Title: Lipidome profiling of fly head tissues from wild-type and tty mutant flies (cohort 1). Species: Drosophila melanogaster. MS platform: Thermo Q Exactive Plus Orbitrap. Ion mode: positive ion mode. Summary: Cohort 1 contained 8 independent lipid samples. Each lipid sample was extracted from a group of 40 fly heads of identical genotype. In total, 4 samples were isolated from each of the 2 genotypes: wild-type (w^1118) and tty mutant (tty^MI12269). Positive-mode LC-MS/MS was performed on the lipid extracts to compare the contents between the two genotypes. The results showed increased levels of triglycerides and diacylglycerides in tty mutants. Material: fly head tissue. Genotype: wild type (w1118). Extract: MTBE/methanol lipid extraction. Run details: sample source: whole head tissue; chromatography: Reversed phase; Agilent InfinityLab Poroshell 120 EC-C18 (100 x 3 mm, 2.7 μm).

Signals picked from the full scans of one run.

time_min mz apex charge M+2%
12.79 526.410 1.3e5 - -
12.79 1065.705 1.3e5 - -
12.79 580.529 1.1e5 - -
12.79 535.300 1.0e5 - -
12.79 649.901 9.5e4 - -
12.79 777.576 8.8e4 - -
12.79 568.356 8.3e4 - -
12.79 566.912 6.4e4 - -
12.79 571.454 6.3e4 - -
12.80 751.538 1.4e5 - -
12.80 749.502 1.1e5 - -
12.80 393.291 1.0e5 - -
12.80 552.332 9.3e4 - -
12.80 765.536 2.1e5 - -
12.80 636.404 1.2e5 - -
12.80 381.373 8.3e4 - -
12.80 716.566 7.5e4 - -
12.81 844.569 5.7e5 1 -
12.81 828.575 3.8e5 1 -
12.81 878.620 3.3e5 - -
12.81 868.591 1.8e5 - -
12.81 847.568 1.8e5 1 -
12.81 606.544 1.5e5 - -
12.81 529.466 1.4e5 - -
12.81 851.564 1.2e5 - -
12.82 684.541 3.1e5 - -
12.82 386.399 1.9e5 - -
12.82 657.495 1.0e5 - -
12.83 512.431 5.3e5 - -
12.83 758.949 2.0e5 1 -
12.83 533.356 1.2e5 - -
12.83 508.473 1.2e5 - -
12.83 571.472 1.0e5 - -
12.83 536.613 1.0e5 - -
12.83 416.446 9.0e4 - -
12.83 732.170 7.6e4 - -
12.83 521.360 6.3e4 - -
12.84 734.550 5.6e5 - -
12.84 684.457 4.3e5 - -
12.84 734.577 2.8e5 1 -
12.84 522.460 1.4e5 - -
12.84 700.403 1.4e5 - -
12.84 718.916 1.3e5 - -
12.84 846.575 1.3e5 - -
12.84 429.373 1.2e5 - -
12.84 869.595 1.0e5 - -
12.84 387.402 9.7e4 - -
12.84 378.323 7.6e4 - -
12.85 555.445 5.1e5 1 -
12.85 885.546 4.9e5 - -
12.85 674.557 4.6e5 - -
12.85 879.623 2.2e5 - -
12.85 663.507 1.8e5 - -
12.85 834.576 1.7e5 - -
12.85 741.528 1.3e5 - -
12.85 740.439 9.1e4 - -
12.85 729.919 9.1e4 - -
12.86 651.479 2.6e5 - -
12.86 734.472 2.1e5 1 -
12.86 817.642 1.5e5 1 -
12.86 374.399 9.6e4 - -
12.87 715.500 3.0e5 - -
12.87 803.562 2.0e5 - -
12.87 331.002 7.6e4 - -
12.87 838.606 7.4e4 - -
12.87 528.462 3.7e5 - -
12.87 675.560 2.3e5 - -
12.87 768.494 1.9e5 - -
12.87 758.448 1.6e5 - -
12.87 521.442 1.5e5 - -
12.87 731.166 1.5e5 - -
12.87 412.415 1.5e5 - -
12.87 685.551 1.3e5 - -
12.87 570.509 1.3e5 - -
12.87 646.517 1.1e5 - -
12.87 749.581 8.0e4 - -
12.87 341.305 6.4e4 - -
12.88 466.397 5.6e5 - -
12.88 521.456 3.5e5 - -
12.88 775.548 2.8e5 - -
12.88 886.550 2.6e5 - -
12.88 591.535 2.1e5 1 -
12.88 513.435 2.0e5 - -
12.88 742.030 1.5e5 - -
12.88 718.414 1.4e5 - -
12.88 735.553 1.3e5 - -
12.89 811.954 4.6e5 2 -
12.89 763.597 1.1e5 - -
12.89 472.408 6.4e4 - -
12.90 802.558 5.0e5 - -
12.90 503.440 1.8e5 - -
12.90 652.483 1.1e5 - -
12.90 428.891 1.1e5 - -
12.90 529.503 7.8e4 - -
12.90 312.290 7.1e4 - -
12.91 790.524 6.1e5 1 -
12.91 505.386 3.9e5 1 -
12.91 784.565 2.5e5 - -
12.91 831.658 2.2e5 1 -
12.91 540.499 1.7e5 1 -
12.91 889.664 1.1e5 - -
12.91 889.579 1.0e5 - -
12.92 802.535 6.8e5 1 -
12.92 650.475 6.6e5 - -
12.92 453.394 5.3e5 1 -
12.92 427.378 4.3e5 - -
12.92 809.573 2.7e5 - -
12.92 906.606 2.1e5 - -
12.92 429.373 1.3e5 - -
12.92 594.943 1.0e5 - -
12.92 434.882 9.5e4 - -
12.93 444.405 3.4e5 - -
12.93 462.147 2.5e5 - -
12.93 528.499 1.8e5 - -
12.93 471.405 1.6e5 - -
12.93 812.531 1.5e5 - -
12.93 420.268 1.3e5 - -
12.93 629.550 1.1e5 - -
12.93 445.120 7.0e4 - -
12.94 776.542 5.1e5 - -
12.94 430.462 3.4e5 1 -
12.94 547.457 3.1e5 1 -
12.94 687.559 2.0e5 - -
12.94 367.357 9.8e4 - -
12.95 907.610 1.2e5 - -
12.96 769.557 5.1e5 1 -
12.96 377.320 2.9e5 - -
12.96 598.472 1.9e5 - -
12.96 657.411 1.6e5 - -
12.96 772.549 1.5e5 - -
12.96 428.381 1.4e5 - -
12.96 794.581 1.2e5 - -
12.96 490.438 1.0e5 - -
12.97 547.472 6.5e5 1 -
12.97 761.491 5.6e5 - -
12.97 518.493 2.7e5 - -
12.97 789.611 2.7e5 1 -
12.97 603.515 2.5e5 - -
12.97 721.548 2.1e5 - -
12.97 553.639 1.8e5 - -
12.97 721.501 1.8e5 - -
12.97 548.456 1.6e5 1 -
12.98 750.451 3.2e5 - -
12.98 597.457 2.1e5 - -
12.98 762.508 2.0e5 - -
12.98 737.604 1.8e5 - -
12.98 627.362 1.7e5 - -
12.98 692.502 1.6e5 - -
12.98 526.483 1.5e5 - -
12.98 757.212 1.1e5 - -
12.98 339.211 1.0e5 - -
12.98 398.371 8.7e4 - -
12.99 704.565 4.4e5 1 -
12.99 839.628 3.4e5 - -
12.99 598.491 3.3e5 - -
12.99 681.494 3.1e5 1 -
12.99 597.473 2.5e5 - -
12.99 378.323 1.1e5 - -
12.99 337.346 1.0e5 - -
12.99 711.921 1.3e5 - -
13.00 641.501 6.1e5 - -
13.00 686.558 3.9e5 - -
13.00 710.416 3.5e5 - -
13.00 722.513 2.0e5 1 -
13.00 520.436 1.1e5 - -
13.01 862.625 4.6e5 1 -
13.01 720.495 4.1e5 - -
13.01 711.477 3.8e5 - -
13.01 767.544 2.2e5 - -
13.01 703.538 2.1e5 - -
13.01 840.631 1.8e5 - -
13.01 601.461 1.6e5 - -
13.01 457.462 1.4e5 - -
13.01 599.471 9.4e4 - -
13.02 597.488 6.2e5 - -
13.02 432.405 5.2e5 1 -
13.02 397.368 3.1e5 - -
13.02 777.546 2.8e5 - -
13.02 825.611 2.2e5 1 -
13.02 327.008 1.3e5 - -
13.02 415.378 1.1e5 - -
13.02 628.366 1.1e5 - -
13.03 579.535 4.4e5 1 -
13.03 662.521 3.2e5 - -
13.03 656.909 2.4e5 - -
13.03 775.596 2.3e5 - -
13.03 642.505 2.2e5 - -
13.03 814.606 1.9e5 - -
13.03 381.373 1.5e5 - -
13.03 538.519 1.4e5 - -
13.03 308.279 9.4e4 - -
13.04 726.507 7.1e5 - -
13.04 536.504 6.9e5 - -
13.04 554.514 6.2e5 - -
13.04 808.570 4.1e5 1 -
13.04 710.916 3.7e5 2 -
13.04 678.497 3.4e5 - -
13.04 490.462 2.8e5 - -
13.04 839.563 2.6e5 1 -
13.04 750.952 2.3e5 - -
13.04 794.508 2.0e5 - -
13.04 857.674 1.9e5 1 -
13.04 534.452 1.9e5 1 -
13.04 755.892 1.7e5 - -
13.04 768.046 1.6e5 - -
13.04 548.467 1.5e5 - -
13.04 409.404 1.3e5 - -
13.04 500.371 1.1e5 - -
13.04 518.476 8.8e4 - -
13.05 856.591 3.8e5 1 -
13.05 830.590 3.5e5 1 -
13.05 399.346 1.7e5 - -
13.05 763.511 1.0e5 - -
13.06 425.362 4.6e5 - -
13.06 913.590 1.6e5 - -
13.06 598.462 8.1e4 - -
13.07 849.584 3.0e5 - -
13.07 812.960 1.0e5 - -
13.07 311.258 8.0e4 - -
13.08 815.562 3.2e5 - -
13.08 555.518 2.6e5 - -
13.08 509.420 2.5e5 - -
13.08 649.527 2.0e5 - -
13.08 383.352 1.2e5 - -
13.08 701.565 1.0e5 - -
13.09 719.575 4.9e5 - -
13.09 537.507 3.4e5 - -
13.09 426.366 1.8e5 - -
13.09 757.223 1.1e5 - -
13.10 727.510 4.0e5 - -
13.10 491.409 3.0e5 1 -
13.10 606.554 1.7e5 - -
13.11 589.556 1.7e5 - -
13.11 914.593 1.6e5 - -
13.11 357.336 1.2e5 - -
13.11 713.900 9.6e4 - -
13.12 869.372 2.4e5 1 -
13.12 597.459 1.8e5 - -
13.12 679.539 6.7e5 - -
13.12 764.543 5.8e5 1 -
13.12 397.346 5.6e5 - -
13.12 820.524 1.6e5 - -
13.12 866.582 1.5e5 - -
13.12 781.876 1.3e5 - -
13.13 814.559 7.1e5 - -
13.13 605.550 3.4e5 - -
13.13 479.409 2.4e5 - -
13.13 649.414 2.0e5 - -
13.14 766.521 3.7e5 - -
13.14 742.582 2.9e5 - -
13.14 883.609 2.2e5 - -
13.14 762.649 2.0e5 - -
13.14 643.517 1.7e5 - -
13.14 685.528 1.3e5 - -
13.15 684.513 3.0e5 - -
13.15 665.540 2.9e5 - -
13.15 886.400 1.4e5 - -
13.17 718.519 4.4e5 - -
13.17 520.485 2.8e5 - -
13.17 520.498 2.6e5 - -
13.17 883.689 2.3e5 - -
13.17 767.526 2.2e5 - -
13.17 648.912 2.1e5 - -
13.18 815.627 4.3e5 - -
13.18 801.610 2.9e5 - -
13.18 430.389 1.8e5 - -
13.18 787.584 1.6e5 - -
13.18 533.884 1.3e5 - -
13.19 573.465 4.4e5 1 -
13.19 833.674 2.2e5 - -
13.19 783.268 1.8e5 - -
13.19 520.491 1.7e5 - -
13.19 521.494 1.5e5 - -
13.20 673.527 5.4e5 - -
13.20 573.474 4.4e5 - -
13.20 517.429 2.8e5 - -
13.20 816.630 2.2e5 - -
13.20 733.186 1.5e5 - -
13.21 507.402 2.7e5 - -
13.22 682.561 5.4e5 1 -
13.22 691.538 3.7e5 - -
13.22 769.537 3.4e5 - -
13.22 599.470 2.9e5 - -
13.22 315.123 1.7e5 - -
13.22 538.520 1.7e5 - -
13.22 704.541 1.6e5 - -
13.22 863.564 1.3e5 - -
13.23 599.487 5.0e5 - -
13.23 674.531 3.3e5 - -
13.23 552.462 2.8e5 - -
13.24 796.584 5.3e5 1 -
13.24 556.530 3.7e5 - -
13.25 704.511 6.1e5 - -
13.25 510.488 4.6e5 1 -
13.25 486.423 4.3e5 - -
13.25 764.510 2.8e5 - -
13.25 741.163 1.6e5 - -
13.25 722.513 3.8e5 - -
13.25 574.476 2.9e5 - -
13.25 492.477 1.9e5 - -
13.25 692.542 1.8e5 - -
13.26 724.528 2.7e5 - -
13.27 540.462 5.5e5 - -
13.27 703.538 3.9e5 - -
13.27 427.378 1.2e5 - -
13.28 730.584 6.7e5 1 -
13.28 827.626 4.9e5 - -
13.28 792.537 3.1e5 - -
13.28 534.488 1.9e5 - -
13.28 723.515 1.9e5 - -
13.29 777.611 3.4e5 - -
13.31 549.473 4.9e5 - -
13.31 599.491 4.7e5 - -
13.31 600.494 3.2e5 - -
13.31 541.466 2.3e5 - -
13.32 778.615 2.2e5 - -
13.32 573.471 2.1e5 - -
13.33 816.575 6.7e5 1 -
13.33 859.690 4.1e5 - -
13.33 694.519 3.7e5 - -
13.33 792.630 3.5e5 - -
13.33 360.180 1.7e5 - -
13.33 551.471 1.5e5 - -
13.34 713.492 6.3e5 - -
13.34 845.674 3.1e5 - -
13.34 762.527 2.0e5 - -
13.35 542.442 5.0e5 1 -
13.35 758.797 1.8e5 - -
13.36 703.591 5.1e5 - -
13.36 707.570 2.5e5 - -
13.36 770.062 2.1e5 - -
13.37 549.460 3.3e5 - -
13.37 550.476 2.7e5 - -
13.37 712.571 1.7e5 - -
13.38 759.233 3.0e5 - -
13.38 769.558 2.6e5 - -
13.38 763.582 2.3e5 - -
13.39 724.573 3.2e5 - -
13.40 791.626 5.8e5 - -
13.40 511.436 4.6e5 - -
13.40 757.898 2.5e5 - -
13.40 742.574 2.4e5 - -
13.41 706.556 7.0e5 - -
13.41 752.608 4.8e5 - -
13.41 578.660 2.3e5 - -
13.41 760.237 1.7e5 - -
13.42 565.911 3.3e5 - -
13.44 714.588 3.7e5 - -
13.44 555.518 3.3e5 - -
13.44 577.510 2.6e5 - -
13.45 702.564 2.3e5 - -
13.46 536.504 7.1e5 - -
13.46 481.425 4.8e5 1 -
13.46 576.478 2.9e5 - -
13.46 512.439 2.2e5 - -
13.46 717.130 1.9e5 - -
13.48 575.471 2.9e5 - -
13.48 885.705 2.7e5 - -
13.49 749.578 4.0e5 - -
13.49 669.532 3.5e5 - -
13.49 731.570 2.8e5 - -
13.49 537.507 2.4e5 - -
13.49 519.441 2.0e5 - -
13.49 360.180 1.3e5 - -
13.50 311.258 4.1e5 - -
13.50 708.576 3.5e5 - -
13.50 650.512 1.3e5 - -
13.50 727.591 3.6e5 - -
13.50 577.491 2.5e5 - -
13.50 755.540 1.5e5 - -
13.50 651.516 1.3e5 - -
13.50 434.006 1.1e5 - -
13.52 715.911 2.1e5 - -
13.53 724.571 1.3e5 - -
13.54 576.481 3.1e5 - -
13.54 603.526 1.4e5 - -
13.54 499.435 1.2e5 - -
13.55 796.593 3.3e5 - -
13.56 554.514 6.2e5 - -
13.56 575.490 5.9e5 - -
13.56 582.473 4.7e5 1 -
13.57 706.527 6.7e5 - -
13.57 519.497 3.7e5 - -
13.57 507.441 1.8e5 - -
13.57 770.613 6.9e5 1 -
13.57 726.587 6.2e5 - -
13.57 844.661 4.1e5 - -
13.58 601.504 3.9e5 - -
13.58 556.530 3.4e5 - -
13.58 724.527 2.1e5 - -
13.59 810.601 5.7e5 1 -
13.59 482.457 5.0e5 - -
13.59 372.319 1.9e5 - -
13.59 650.512 1.6e5 - -
13.60 775.595 4.6e5 - -
13.60 602.495 3.2e5 - -
13.60 738.582 2.7e5 - -
13.60 309.227 2.3e5 - -
13.60 778.559 1.9e5 - -
13.61 726.544 5.3e5 1 19
